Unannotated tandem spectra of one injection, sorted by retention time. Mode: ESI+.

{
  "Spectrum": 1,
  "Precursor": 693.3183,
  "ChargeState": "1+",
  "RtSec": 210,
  "ions": [[536.238,1000],[534.687,60],[518.036,65],[504.212,226],[399.152,63],[386.143,58],[367.129,254],[339.134,241],[306.116,107],[305.114,79],[299.101,95],[287.104,94],[150.091,96],[122.059,61]]
}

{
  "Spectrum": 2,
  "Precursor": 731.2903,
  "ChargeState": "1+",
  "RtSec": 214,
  "ions": [[731.290,702],[699.266,336],[542.186,88],[518.152,104],[516.204,66],[393.105,259],[361.079,1000],[357.096,57],[351.851,68],[336.241,60],[327.655,55],[317.089,61],[254.779,56],[182.127,50],[179.055,111]]
}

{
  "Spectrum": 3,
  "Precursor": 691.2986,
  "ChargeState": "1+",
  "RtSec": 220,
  "ions": [[387.155,79],[369.142,30],[351.157,36],[333.145,1000],[327.133,81],[305.113,280],[301.118,804],[287.102,301],[259.107,342],[241.097,38],[204.064,118],[154.049,56],[136.076,91]]
}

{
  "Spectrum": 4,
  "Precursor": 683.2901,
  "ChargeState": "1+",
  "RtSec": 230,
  "ions": [[683.289,1000],[639.300,785],[579.279,519],[535.288,600],[480.233,365],[479.231,233],[465.212,278],[401.178,69],[347.170,66],[329.156,148],[308.701,37],[234.102,37],[227.125,39],[213.110,398],[185.115,136],[83.054,31]]
}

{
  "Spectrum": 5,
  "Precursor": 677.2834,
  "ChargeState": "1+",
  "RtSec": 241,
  "ions": [[609.234,32],[520.210,199],[490.198,52],[488.187,201],[371.162,147],[357.145,66],[351.099,37],[339.134,237],[321.124,44],[289.119,714],[287.103,40],[271.108,337],[264.088,41],[262.108,30],[250.108,1000],[246.077,47],[243.115,89],[236.092,153],[218.081,500],[212.860,31]]
}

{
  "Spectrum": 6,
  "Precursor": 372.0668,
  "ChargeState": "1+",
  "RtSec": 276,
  "ions": [[327.008,70],[251.000,206],[174.992,397],[98.984,1000]]
}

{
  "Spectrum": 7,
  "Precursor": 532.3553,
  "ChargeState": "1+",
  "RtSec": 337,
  "ions": [[532.356,233],[487.298,267],[431.235,430],[375.173,1000],[319.110,423],[263.047,219],[213.075,53]]
}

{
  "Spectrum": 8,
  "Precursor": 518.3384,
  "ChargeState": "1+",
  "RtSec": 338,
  "ions": [[518.342,77],[487.298,280],[431.235,469],[375.173,1000],[319.110,439],[263.047,195]]
}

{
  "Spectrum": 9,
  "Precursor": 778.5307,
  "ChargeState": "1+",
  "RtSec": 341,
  "ions": [[666.519,35],[621.476,86],[589.448,309],[295.190,80],[277.180,239],[249.185,46],[231.175,59],[184.074,1000],[137.060,213],[124.999,63],[111.044,30],[86.097,128],[81.070,32]]
}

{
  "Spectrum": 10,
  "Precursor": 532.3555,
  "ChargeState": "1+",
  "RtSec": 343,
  "ions": [[532.359,220],[487.299,285],[431.236,417],[375.173,1000],[319.110,534],[263.046,221]]
}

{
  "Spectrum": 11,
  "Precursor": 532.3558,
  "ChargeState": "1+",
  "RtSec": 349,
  "ions": [[532.358,112],[487.299,118],[431.236,368],[396.056,61],[375.173,1000],[345.826,62],[336.015,60],[319.108,375],[263.045,81],[187.014,49],[171.093,57],[91.038,49]]
}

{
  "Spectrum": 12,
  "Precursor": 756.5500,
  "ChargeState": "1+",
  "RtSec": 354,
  "ions": [[644.535,81],[388.292,73],[332.267,105],[331.263,126],[184.074,1000],[125.000,65],[86.097,114]]
}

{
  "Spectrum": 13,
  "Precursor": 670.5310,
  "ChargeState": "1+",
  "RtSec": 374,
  "ions": [[612.856,39],[589.446,479],[440.205,42],[388.026,38],[351.218,189],[313.274,315],[295.191,167],[277.180,634],[262.806,38],[249.184,49],[231.176,53],[137.060,347],[119.086,1000],[111.045,42],[85.101,33]]
}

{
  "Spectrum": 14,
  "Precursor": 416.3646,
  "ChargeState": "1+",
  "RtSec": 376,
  "ions": [[416.365,636],[205.122,35],[192.110,34],[191.107,247],[178.094,33],[177.091,65],[164.083,39],[152.081,111],[151.076,1000],[150.068,186]]
}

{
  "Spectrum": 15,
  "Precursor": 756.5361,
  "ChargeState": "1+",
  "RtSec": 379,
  "ions": [[644.531,100],[388.294,47],[332.268,144],[331.262,99],[184.074,1000],[169.027,41],[125.000,81],[86.097,118]]
}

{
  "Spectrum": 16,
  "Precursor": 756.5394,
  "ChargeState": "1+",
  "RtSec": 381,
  "ions": [[730.551,31],[644.533,206],[388.292,181],[387.287,47],[332.266,151],[331.263,166],[313.275,31],[303.268,41],[293.154,30],[184.074,1000],[133.101,33],[125.000,33],[95.086,35],[86.097,99],[81.070,32]]
}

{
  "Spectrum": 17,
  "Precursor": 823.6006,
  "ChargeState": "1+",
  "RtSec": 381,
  "ions": [[661.542,705],[405.301,60],[402.925,42],[361.766,45],[331.263,1000],[313.273,186],[303.268,72],[281.887,46],[206.965,40],[179.144,216],[135.117,39],[123.082,45],[107.847,40],[107.085,40],[95.085,43],[81.070,56]]
}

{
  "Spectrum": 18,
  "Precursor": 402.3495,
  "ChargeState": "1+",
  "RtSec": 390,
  "ions": [[402.350,1000],[192.114,26],[191.107,57],[177.091,649],[163.076,72],[159.081,22],[150.068,135],[149.060,27],[138.068,305],[137.060,475],[136.052,193],[121.065,26],[97.101,24],[83.086,24]]
}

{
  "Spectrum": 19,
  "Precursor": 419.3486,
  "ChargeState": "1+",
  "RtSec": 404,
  "ions": [[225.222,37],[214.205,32],[189.198,31],[153.081,129],[153.055,1000],[152.079,212],[151.076,118],[141.054,30]]
}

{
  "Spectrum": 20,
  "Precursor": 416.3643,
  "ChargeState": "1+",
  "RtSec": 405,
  "ions": [[416.365,755],[205.123,36],[191.107,269],[178.095,32],[177.091,65],[164.083,46],[152.082,100],[151.076,1000],[150.068,203]]
}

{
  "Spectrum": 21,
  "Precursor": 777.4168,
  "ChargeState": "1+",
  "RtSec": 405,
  "ions": [[777.426,213],[665.436,1000],[387.290,133],[349.199,84],[331.264,218],[205.158,32],[175.148,35],[137.060,32],[134.982,74],[121.101,33],[113.000,81],[95.086,33],[93.070,40],[81.070,41]]
}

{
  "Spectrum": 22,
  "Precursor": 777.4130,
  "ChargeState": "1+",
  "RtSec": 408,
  "ions": [[665.435,1000],[387.289,99],[349.199,103],[331.262,191],[319.188,42],[175.148,34],[137.060,34],[134.982,47],[133.102,34],[121.101,39],[113.000,34],[107.086,45],[95.085,38],[93.070,32],[81.070,94],[79.054,32]]
}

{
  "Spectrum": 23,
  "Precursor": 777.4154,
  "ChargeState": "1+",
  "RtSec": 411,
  "ions": [[665.434,1000],[387.289,144],[331.263,191],[179.143,33],[134.982,87],[133.101,31],[81.070,35],[79.055,31]]
}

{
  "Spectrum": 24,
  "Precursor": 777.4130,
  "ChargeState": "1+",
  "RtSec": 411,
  "ions": [[665.435,1000],[387.290,129],[349.201,37],[331.263,165],[134.982,40],[133.101,33],[107.085,41],[105.070,31],[95.086,39],[93.070,34],[81.070,35]]
}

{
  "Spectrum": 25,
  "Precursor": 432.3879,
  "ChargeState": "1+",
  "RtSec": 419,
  "ions": [[432.388,1000],[207.128,40],[206.126,67],[205.123,30],[178.095,16],[167.097,195],[166.095,456],[165.091,452],[164.083,208],[137.092,24],[136.089,37]]
}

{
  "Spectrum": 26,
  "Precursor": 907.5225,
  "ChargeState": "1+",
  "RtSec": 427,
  "ions": [[629.221,372],[628.215,152],[597.198,224],[569.204,1000],[541.208,36],[496.171,83],[495.169,100],[441.194,38]]
}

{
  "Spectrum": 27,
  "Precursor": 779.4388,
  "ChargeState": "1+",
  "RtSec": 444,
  "ions": [[779.448,264],[667.453,1000],[387.290,66],[349.199,83],[331.264,121],[184.073,36],[137.060,65],[134.982,94]]
}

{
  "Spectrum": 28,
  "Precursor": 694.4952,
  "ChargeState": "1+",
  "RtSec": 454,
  "ions": [[663.453,392],[607.391,601],[551.329,547],[495.267,1000],[439.203,644],[383.141,433],[327.078,149]]
}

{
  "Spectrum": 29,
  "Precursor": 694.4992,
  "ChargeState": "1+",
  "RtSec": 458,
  "ions": [[663.453,340],[607.391,462],[551.328,489],[495.266,1000],[439.204,489],[383.142,333],[327.079,127]]
}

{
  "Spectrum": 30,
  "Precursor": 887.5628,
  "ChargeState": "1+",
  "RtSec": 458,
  "ions": [[887.568,710],[701.463,81],[609.271,1000],[608.264,466],[550.616,64],[549.250,579],[535.231,93],[279.701,61],[272.798,59],[106.105,53]]
}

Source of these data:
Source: Cucumis melo
Mass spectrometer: Q Exactive
Material: leaf 4
Treatment: Pseudomonas 1606 and 3610 together
Dataset: bacterized plants
